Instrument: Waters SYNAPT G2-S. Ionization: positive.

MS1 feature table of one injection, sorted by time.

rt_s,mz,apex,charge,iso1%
804,159.957,1.9e3,-,-
804,158.962,5.4e2,-,-
804,173.984,5.4e2,-,-
804,392.815,4.5e2,-,-
804,130.978,4.3e2,-,-
804,277.892,4.0e2,-,-
808,195.913,8.2e2,-,-
808,142.966,3.9e2,-,-
811,130.967,4.0e2,-,-
813,112.956,4.2e2,-,-
813,276.884,4.1e2,-,-
813,127.040,4.0e2,-,-
818,116.951,4.1e2,-,-
820,209.939,4.0e2,-,-
830,201.888,4.0e2,-,-
835,131.004,4.7e2,-,-
853,166.958,4.8e2,-,-
871,194.954,3.4e2,-,-
